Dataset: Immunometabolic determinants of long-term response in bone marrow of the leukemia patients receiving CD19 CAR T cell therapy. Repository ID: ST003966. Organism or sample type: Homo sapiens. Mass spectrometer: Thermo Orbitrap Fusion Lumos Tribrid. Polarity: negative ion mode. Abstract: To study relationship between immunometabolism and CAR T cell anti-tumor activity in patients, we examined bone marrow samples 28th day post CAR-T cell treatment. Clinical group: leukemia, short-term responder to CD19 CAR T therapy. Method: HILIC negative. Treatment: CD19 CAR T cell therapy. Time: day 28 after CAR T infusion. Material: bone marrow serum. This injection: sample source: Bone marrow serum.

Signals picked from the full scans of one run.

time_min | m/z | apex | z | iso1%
2.50 | 197.0432 | 2.8e5 | - | -
2.50 | 116.9324 | 2.5e5 | - | -
2.50 | 171.8477 | 1.2e5 | - | -
2.50 | 375.6051 | 8.7e4 | - | -
2.50 | 132.9002 | 8.1e4 | - | -
2.50 | 244.9853 | 7.3e4 | - | -
2.50 | 373.6071 | 6.9e4 | 2 | 73
2.51 | 158.9501 | 6.0e5 | - | -
2.51 | 293.0880 | 4.0e5 | 1 | 13
2.51 | 220.7668 | 1.4e5 | - | -
2.51 | 283.9994 | 1.1e5 | - | -
2.51 | 159.9504 | 8.3e4 | - | -
2.51 | 212.9109 | 8.1e4 | - | -
2.51 | 343.1149 | 7.1e4 | - | -
2.52 | 179.8443 | 7.6e5 | 1 | 14
2.52 | 222.7649 | 3.4e5 | - | -
2.52 | 176.8497 | 3.2e5 | - | -
2.52 | 182.8404 | 1.7e5 | - | -
2.52 | 253.0695 | 1.3e5 | - | -
2.52 | 241.9671 | 1.0e5 | - | -
2.52 | 243.9650 | 8.9e4 | - | -
2.52 | 610.3735 | 8.8e4 | - | -
2.52 | 137.8919 | 6.6e4 | - | -
2.53 | 373.1022 | 2.6e5 | 1 | 19
2.53 | 576.2504 | 1.3e5 | - | -
2.53 | 238.8767 | 1.1e5 | - | -
2.53 | 218.9461 | 1.0e5 | - | -
2.53 | 78.9245 | 1.4e5 | - | -
2.53 | 303.6814 | 6.8e4 | - | -
2.54 | 180.8272 | 1.8e5 | - | -
2.54 | 180.8468 | 1.2e5 | - | -
2.54 | 162.8410 | 9.5e4 | - | -
2.54 | 216.9481 | 9.2e4 | - | -
2.54 | 225.9721 | 7.4e4 | - | -
2.54 | 161.9136 | 7.1e4 | - | -
2.54 | 160.9220 | 6.8e4 | - | -
2.55 | 271.9776 | 5.7e5 | - | -
2.55 | 306.9937 | 4.5e5 | 1 | 15
2.55 | 309.8974 | 3.1e5 | - | -
2.55 | 307.8995 | 2.8e5 | - | -
2.55 | 184.8229 | 2.0e5 | - | -
2.55 | 574.2523 | 1.4e5 | 1 | 32
2.55 | 158.8451 | 1.0e5 | - | -
2.56 | 169.8496 | 3.8e5 | - | -
2.56 | 182.8249 | 3.7e5 | - | -
2.56 | 375.1002 | 2.9e5 | - | -
2.56 | 160.8430 | 2.0e5 | - | -
2.56 | 319.0048 | 9.2e4 | - | -
2.56 | 241.7676 | 6.9e4 | - | -
2.56 | 177.8696 | 6.9e4 | - | -
2.57 | 321.0029 | 1.1e5 | - | -
2.57 | 162.9199 | 8.8e4 | - | -
2.57 | 216.8538 | 8.5e4 | - | -
2.58 | 243.7655 | 1.4e5 | - | -
2.58 | 270.9460 | 1.3e5 | - | -
2.58 | 245.7634 | 7.1e4 | - | -
2.61 | 261.0074 | 1.3e5 | - | -
2.62 | 241.1446 | 6.6e5 | 1 | 16
2.62 | 273.9755 | 5.4e5 | - | -
2.62 | 224.7628 | 2.6e5 | - | -
2.62 | 167.8515 | 2.5e5 | - | -
2.63 | 80.9189 | 1.0e6 | - | -
2.63 | 272.9438 | 1.6e5 | - | -
2.63 | 181.0507 | 9.7e4 | - | -
2.64 | 137.0356 | 2.8e5 | - | -
2.66 | 125.0244 | 1.2e5 | - | -
2.67 | 239.0786 | 1.8e5 | - | -
2.67 | 93.0458 | 7.9e4 | - | -
2.69 | 301.0864 | 9.6e4 | - | -
2.70 | 116.9323 | 1.9e5 | - | -
2.73 | 213.0171 | 7.9e5 | 1 | 7
2.74 | 228.0281 | 1.5e5 | - | -
2.74 | 255.0473 | 1.0e5 | - | -
2.74 | 263.9498 | 9.5e4 | - | -
2.74 | 194.9969 | 1.5e5 | - | -
2.74 | 290.9689 | 7.9e4 | - | -
2.74 | 178.8152 | 7.7e4 | - | -
2.75 | 195.0874 | 1.5e5 | - | -
2.75 | 203.1289 | 8.2e4 | - | -
2.77 | 137.0949 | 2.5e5 | - | -
2.77 | 179.0382 | 2.0e5 | - | -
2.78 | 201.1132 | 7.8e5 | - | -
2.78 | 171.0234 | 8.6e4 | - | -
2.78 | 226.1449 | 6.9e4 | - | -
2.79 | 309.1193 | 2.2e5 | - | -
2.79 | 180.0303 | 1.6e5 | - | -
2.79 | 285.9789 | 1.1e5 | - | -
2.79 | 89.0268 | 9.1e4 | - | -
2.79 | 113.0278 | 7.9e4 | - | -
2.80 | 135.0662 | 2.1e5 | - | -
2.82 | 140.0101 | 8.4e4 | - | -
2.82 | 202.1166 | 8.1e4 | - | -
2.83 | 87.0104 | 8.9e4 | - | -
2.84 | 99.0451 | 7.8e5 | 1 | 6
2.85 | 227.1289 | 2.2e5 | - | -
2.85 | 267.1086 | 1.1e5 | - | -
2.85 | 461.3126 | 6.7e4 | - | -
2.85 | 257.9837 | 6.6e4 | - | -
2.92 | 471.2427 | 1.5e5 | 1 | 34
2.92 | 249.1860 | 8.2e4 | - | -
